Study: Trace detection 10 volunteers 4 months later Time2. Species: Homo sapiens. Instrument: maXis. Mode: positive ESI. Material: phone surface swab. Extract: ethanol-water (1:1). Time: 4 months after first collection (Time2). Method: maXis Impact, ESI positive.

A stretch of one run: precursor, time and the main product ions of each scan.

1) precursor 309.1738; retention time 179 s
**Major** 83.0900,97.0294,103.0806,137.0608,172.0490,181.0533,196.0861,209.1209,213.1172,249.1059,256.1662,257.1067,265.1400,274.1959,288.0799,291.1535,292.0974,307.1532

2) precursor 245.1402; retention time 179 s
**Major** 187.0708,224.1069,245.1410
**Moderate** 83.0846,125.0979,137.0935,143.0667,149.0943,175.1274,183.1042,187.1328,189.1027,199.9452,201.0611,212.1943,216.0676,227.1082,227.1322

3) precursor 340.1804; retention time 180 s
**Major** 133.0862,340.1765
**Moderate** 89.0631,102.0647,155.1050,181.0508,181.0919,195.1230,196.0694,199.1226,205.1653,221.0842,235.1104,256.0515,265.1385,304.0568,305.1787,310.1707

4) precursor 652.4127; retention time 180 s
**Major** 131.0721,133.0872,151.0455,181.0474,267.1610,295.0804,299.0181,307.1567,311.1880,329.0941,351.1598,358.1059,367.2079,450.7298,553.1948,582.5970,649.2859,652.4113

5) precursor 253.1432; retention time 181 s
**Major** 253.1420
**Moderate** 85.1012,98.0673,147.1204,163.1125,165.0909,170.0553,171.1158,188.0820,192.0632,194.9563,207.1459,209.1175,212.9982,222.2607,229.0438,236.1400,237.1506

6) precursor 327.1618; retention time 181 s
**Major** 133.0628,137.0615,163.0764,267.2714,295.1275
**Moderate** 102.0688,165.0873,189.0944,191.1762,203.1140,209.0721,233.0734,233.1584,245.0985,283.1215,285.2707,309.2181,315.0372

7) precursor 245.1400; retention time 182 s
**Major** 245.1388
**Moderate** 97.1028,125.0960,140.1844,171.1023,172.1040,189.1122,227.1281,228.1311,228.1683,229.0845
**Minor** 111.0907,131.9487,168.0758,177.0078,194.0682,229.1026,232.0962

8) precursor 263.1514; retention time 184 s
**Major** 171.1015,227.1283,245.1392
**Moderate** 97.1011,107.0839,125.0976,143.1065,153.0904,173.0600,189.1130,205.0860,217.0864,228.1322,246.1438,263.1501
**Minor** 126.1000,203.0708,235.0950

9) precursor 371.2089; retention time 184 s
**Major** 133.1013,134.1018,137.0959,166.0939,191.1431,209.1519,369.1846,371.2115
**Moderate** 149.1307,159.1061,177.1106,191.1733,208.1090,210.1599,237.1249,247.0777,247.1246,267.0749

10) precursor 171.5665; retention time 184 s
**Major** 97.1039,127.0724,131.0009,146.0529,153.0964,160.0563,169.0638
**Moderate** 97.0647,121.0259,130.0284,137.0538,145.0660,148.9703,149.0116,150.0142,155.1124,161.0121,170.0604

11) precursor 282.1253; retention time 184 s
**Major** 123.0447,125.0953,139.0719,166.0922,171.0979,183.0957,189.0849,210.0976,222.0944,227.0544,228.1290,243.0764,245.1425,246.1410,247.1277,247.1496,263.0846,265.1457

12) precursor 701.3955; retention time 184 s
**Major** 701.3920
**Moderate** 145.0492,225.1180,265.1016,297.1694,301.1003,309.1620,317.0678,383.1053,405.1819,441.1518,442.1759,442.6705,471.1309,558.1581,569.2906,574.7455,661.1667

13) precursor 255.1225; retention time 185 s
**Major** 255.1219
**Moderate** 101.0958,110.1026,136.0908,145.1043,146.1009,153.0988,172.0672,175.1615,176.9704,179.1480,180.0255,194.0928,232.0806,237.1337,237.1516,237.2113,239.1278

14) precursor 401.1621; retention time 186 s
**Major** 107.0502,159.0801,187.0803,217.0839,247.0894,293.0837,310.0871,319.0962,330.1071,331.1226,339.1243,351.1273,383.1488,385.1740,395.2248,395.7274,399.2288,401.1576

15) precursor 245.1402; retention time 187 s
**Major** 99.0869,107.0886,112.0871,121.0456,125.0962,137.0911,168.1065,171.1054,172.1064,173.0974,180.0950,187.0761,188.0605,189.1130,215.0886,227.1250,234.0587,245.1372

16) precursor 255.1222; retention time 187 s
**Major** 255.1222
**Moderate** 85.0626,95.0808,107.0563,139.1188,155.0677,161.1333,173.1314,190.0906,192.0714,199.0821,203.0583,204.2256,209.0690,213.1956,214.2547,238.2271,243.1248

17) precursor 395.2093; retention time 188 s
**Major** 395.2070
**Moderate** 89.0598,133.0858,166.0899,167.0737,177.1131,188.1044,189.1205,210.1146,232.1201,243.1020,254.1473,283.0652,365.0423,385.2389,393.1925
**Minor** 144.0795,181.0577

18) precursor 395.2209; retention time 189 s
**Major** 89.0614,133.0861,144.0770,146.0864,177.1145,188.1057,195.0915,209.0458,210.1160,227.0582,232.1327,246.0680,300.1441,301.1104,308.0743,377.1876
**Moderate** 167.0747,305.1575

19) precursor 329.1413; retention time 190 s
**Major** 219.0780,235.0788,237.0928,293.1194,311.1266
**Moderate** 183.0878,199.0763,211.0720,212.0772,231.0776,241.0848,265.1255,266.8307,285.0642,289.0870,295.1707,297.6771,312.1351

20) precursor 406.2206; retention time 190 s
**Major** 406.2182
**Moderate** 102.0706,144.0776,155.0924,167.0694,177.1094,179.0753,207.1510,212.1071,217.1100,218.0827,263.0827,265.1818,303.9939,321.1809,395.2294,403.7130,404.7050

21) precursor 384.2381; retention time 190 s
**Major** 89.0597,133.0871,177.1131,200.1293,221.1400,243.1515,382.2162,384.2364
**Moderate** 111.0863,124.0791,133.0618,134.0899,155.1014,156.0978,199.1241,225.0222,244.1477,291.1310

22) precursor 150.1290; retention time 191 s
**Major** 150.1286
**Moderate** 135.1048
**Minor** 88.0173,109.0298,120.0732,128.0186,132.0048,136.1071,144.9749

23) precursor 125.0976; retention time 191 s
**Major** 125.0978
**Moderate** 79.0565,83.0827,97.1022,107.0892
**Minor** 105.9513

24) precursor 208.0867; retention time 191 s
**Major** 84.0871,97.1016,99.0452,107.0892,121.0631,125.0964,127.0544,153.0195,153.0889,165.0217,171.0281,171.1080,177.0544,186.0539,190.1090,191.1071,196.0748,208.0882

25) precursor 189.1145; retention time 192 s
**Major** 125.0963,171.1021,189.1143
**Moderate** 97.1020,143.1089,153.0890,172.1040
**Minor** 93.0652,98.1046,99.0830,101.0988,107.0854,126.1020,135.0811,144.1136,147.1131,179.0709,183.0099

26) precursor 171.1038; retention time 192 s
**Major** 97.1012,125.0967,171.1037
**Moderate** 83.0877,85.0645,98.1042,101.0599,102.0969,106.0723,107.0832,111.0927,113.0606,118.0753,126.0988,129.0973,130.0057,135.0827,153.0918

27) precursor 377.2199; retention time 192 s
**Major** 171.1020,189.1130
**Moderate** 97.1004,125.0974,126.0975,153.0916,172.1057,190.1152
**Minor** 179.0707,181.0513,190.1412,317.1317,343.2218,357.1988,360.2369,368.6599,375.1836,375.2141

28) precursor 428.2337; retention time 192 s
**Major** 428.2295
**Moderate** 89.0590,133.0867,155.0991,177.1127,208.1263,238.1135,243.0297,243.1549,261.0432,393.2499,425.7220,426.1288
**Minor** 95.0517,221.1331,241.1483,297.0357,426.2565

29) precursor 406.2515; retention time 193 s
**Major** 89.0608,102.0702,133.0863,146.0918,177.1167,199.1254
**Moderate** 124.0286,124.0762,142.0947,155.1241,167.0708,186.1173,207.0252,221.1438,228.0899,239.1373,246.0683,352.2212

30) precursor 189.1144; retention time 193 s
**Major** 125.0965,171.1021,189.1120
**Moderate** 83.0879,97.1034,99.0819,101.0919,107.0844,113.9851,126.1174,143.1062,143.1333,148.9801,153.0890,172.1028,173.1236,179.0816,186.0703
